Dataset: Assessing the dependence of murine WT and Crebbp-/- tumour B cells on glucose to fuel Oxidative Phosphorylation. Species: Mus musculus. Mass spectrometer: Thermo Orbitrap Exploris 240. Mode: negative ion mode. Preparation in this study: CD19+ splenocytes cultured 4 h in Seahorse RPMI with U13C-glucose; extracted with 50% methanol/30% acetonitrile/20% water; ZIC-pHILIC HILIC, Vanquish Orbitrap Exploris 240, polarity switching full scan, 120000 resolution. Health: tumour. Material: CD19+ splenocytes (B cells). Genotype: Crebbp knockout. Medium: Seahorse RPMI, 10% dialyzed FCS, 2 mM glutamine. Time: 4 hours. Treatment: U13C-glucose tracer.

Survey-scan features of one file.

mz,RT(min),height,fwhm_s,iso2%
529.122,8.31,4.8e4,6,-
700.230,8.31,3.8e4,4,-
534.160,8.33,1.9e5,6,-
723.266,8.33,1.1e5,6,-
106.041,8.33,8.1e4,5,-
377.142,8.33,4.3e4,8,-
349.120,8.34,4.1e5,8,-
695.244,8.34,2.0e5,5,-
717.227,8.34,8.9e4,4,-
878.310,8.34,6.7e4,4,-
512.178,8.34,6.1e4,5,-
471.089,8.34,5.3e4,4,-
483.095,8.34,4.2e4,4,-
118.952,8.34,4.1e4,5,-
604.235,8.34,3.8e4,5,-
136.962,8.34,3.7e4,6,-
280.036,8.36,6.3e5,6,-
576.213,8.36,2.5e5,6,-
449.107,8.36,2.5e5,6,-
365.125,8.36,1.8e5,5,-
168.043,8.36,1.8e5,8,-
461.113,8.36,1.5e5,6,-
731.257,8.36,1.4e5,5,-
644.179,8.36,8.9e4,5,-
632.173,8.36,8.3e4,5,-
570.173,8.36,7.9e4,5,-
228.064,8.36,5.8e4,9,-
98.974,8.36,5.2e4,10,-
242.944,8.36,4.8e4,4,-
322.036,8.36,4.5e4,6,-
626.168,8.36,4.1e4,4,-
242.080,8.36,3.8e4,6,-
135.040,8.37,6.8e5,4,-
548.191,8.37,6.0e5,5,-
427.125,8.37,5.3e5,6,-
122.985,8.37,2.5e5,8,-
95.962,8.37,1.7e5,7,-
152.012,8.37,1.5e5,8,-
180.952,8.37,8.2e4,7,-
759.279,8.37,7.4e4,5,-
443.102,8.37,5.4e4,5,-
610.191,8.37,5.3e4,4,-
174.947,8.37,5.1e4,8,-
218.035,8.37,4.2e4,10,-
226.049,8.37,4.1e4,8,-
520.144,8.39,1.9e5,5,-
165.058,8.39,1.1e5,5,-
645.216,8.39,8.5e4,5,-
703.211,8.39,6.2e4,5,-
828.282,8.39,4.3e4,4,-
667.198,8.39,3.7e4,5,-
337.078,8.40,3.0e5,16,-
681.228,8.40,2.7e5,5,-
301.065,8.40,1.1e5,9,-
864.295,8.40,7.7e4,5,-
576.139,8.40,4.0e4,5,-
814.266,8.42,1.5e5,6,-
709.250,8.42,1.3e5,7,-
836.248,8.42,6.4e4,5,-
423.030,8.42,6.0e4,11,-
498.162,8.42,3.9e4,7,-
631.200,8.43,6.0e5,6,20
114.020,8.43,2.3e5,18,-
653.182,8.43,2.1e5,7,17
133.027,8.43,1.2e5,11,-
786.220,8.43,8.7e4,7,49
451.143,8.43,5.2e4,6,-
318.106,8.43,4.9e4,7,-
448.134,8.45,4.2e5,7,18
842.288,8.45,1.1e5,6,-
764.237,8.45,8.0e4,6,-
603.153,8.45,6.4e4,6,-
864.270,8.45,5.5e4,7,-
115.004,8.46,6.3e5,34,4
470.116,8.46,2.3e5,8,-
681.204,8.46,1.7e5,8,26
659.222,8.46,1.4e5,6,-
265.068,8.46,1.3e5,8,-
808.202,8.46,5.6e4,7,-
619.118,8.46,4.6e4,6,-
526.184,8.48,2.1e5,11,-
231.955,8.48,2.0e5,5,-
625.136,8.48,1.3e5,7,24
393.074,8.48,1.1e5,8,-
143.976,8.48,7.6e4,5,-
205.960,8.48,4.9e4,12,-
413.073,8.48,4.8e4,8,-
320.987,8.48,4.8e4,6,-
290.060,8.49,2.5e5,7,-
442.069,8.49,1.6e5,7,26
303.024,8.49,1.3e5,8,-
436.052,8.49,8.3e4,6,-
236.004,8.49,4.2e4,10,-
498.137,8.51,1.6e5,8,16
309.032,8.51,1.2e5,10,-
554.206,8.51,1.1e5,10,-
737.272,8.51,6.2e4,11,-
303.015,8.51,5.5e4,9,-
517.164,8.51,4.5e4,24,-
155.016,8.51,3.8e4,12,-
313.004,8.51,3.6e4,42,-
346.128,8.53,4.8e4,10,-
492.098,8.53,4.6e4,11,-
251.989,8.53,4.3e4,15,-
309.019,8.53,4.1e4,8,-
467.163,8.53,4.0e4,6,-
709.227,8.53,3.7e4,6,-
132.034,8.54,1.1e5,14,-
520.119,8.54,8.7e4,7,-
306.070,8.54,4.8e4,10,-
331.014,8.54,4.5e4,8,-
169.986,8.54,4.3e4,17,-
334.126,8.56,4.3e5,9,-
154.012,8.56,2.9e5,16,-
365.100,8.56,2.0e5,13,-
359.060,8.56,5.4e4,12,-
172.010,8.56,4.5e4,16,-
194.005,8.57,1.4e5,14,-
187.988,8.57,7.1e4,19,-
548.166,8.59,7.3e4,9,-
576.188,8.59,5.0e4,13,-
201.040,8.59,3.7e4,17,-
305.995,8.60,1.4e5,19,-
173.009,8.60,1.0e5,8,-
383.973,8.60,7.2e4,18,-
168.028,8.60,4.9e4,14,-
259.976,8.60,4.6e4,16,-
116.929,8.62,6.5e5,11,-
76.988,8.62,8.1e4,6,-
94.982,8.63,6.7e4,6,-
267.049,8.63,6.0e4,7,-
328.058,8.65,9.2e4,30,-
177.040,8.65,8.5e4,40,-
343.056,8.65,5.6e4,17,-
159.030,8.65,4.8e4,122,-
180.952,8.65,3.8e4,21,-
96.985,8.65,3.7e4,54,-
96.977,8.67,1.3e5,147,-
171.006,8.68,8.9e4,8,-
286.014,8.68,4.7e4,17,-
80.012,8.68,4.1e4,38,-
487.100,8.70,1.4e5,8,-
276.932,8.70,8.0e4,25,-
336.898,8.70,7.8e4,24,-
118.051,8.70,6.1e4,22,-
154.062,8.70,5.1e4,22,-
80.917,8.70,3.8e4,37,-
174.016,8.70,3.8e4,7,-
76.970,8.71,3.9e5,147,-
206.047,8.71,3.4e5,25,-
181.014,8.71,6.0e4,45,-
421.168,8.71,4.8e4,22,-
328.155,8.71,3.7e4,58,-
355.098,8.73,9.3e4,24,-
198.954,8.73,9.0e4,30,-
258.921,8.73,5.7e4,26,-
563.081,8.73,4.2e4,8,-
166.015,8.74,7.3e5,8,-
122.025,8.74,2.9e5,8,-
229.083,8.74,1.4e5,8,-
250.037,8.74,1.2e5,25,-
272.019,8.74,9.2e4,23,-
313.931,8.74,6.3e4,22,-
558.064,8.74,5.5e4,11,-
193.014,8.74,4.4e4,38,-
188.939,8.74,4.4e4,22,-
155.947,8.74,3.7e4,17,-
154.947,8.76,3.3e5,21,-
429.058,8.76,2.2e5,7,-
95.980,8.76,2.0e5,95,-
173.958,8.76,1.8e5,21,-
174.955,8.76,1.1e5,22,-
235.954,8.76,1.1e5,23,-
288.058,8.76,5.4e4,16,-
194.940,8.76,5.2e4,22,-
434.075,8.76,5.1e4,7,-
147.030,8.77,6.3e5,20,-
232.925,8.77,2.4e5,19,-
377.142,8.77,1.8e5,25,-
343.063,8.77,9.9e4,20,-
312.011,8.77,8.2e4,22,-
268.071,8.77,5.1e4,22,-
164.035,8.77,4.2e4,35,-
310.902,8.77,4.1e4,18,-
133.051,8.77,4.0e4,33,-
284.053,8.77,4.0e4,22,-
208.935,8.79,6.4e4,22,-
353.149,8.79,5.3e4,17,-
345.010,8.79,5.1e4,12,-
312.972,8.79,5.1e4,22,-
233.924,8.79,4.0e4,19,-
350.027,8.79,3.8e4,12,-
117.019,8.81,4.5e5,15,-
328.045,8.81,4.0e5,10,6
253.050,8.81,1.7e5,7,-
203.067,8.81,1.2e5,13,-
165.058,8.81,9.0e4,6,-
171.041,8.81,5.0e4,9,-
323.029,8.82,4.7e5,10,10
272.883,8.82,2.6e5,4,-
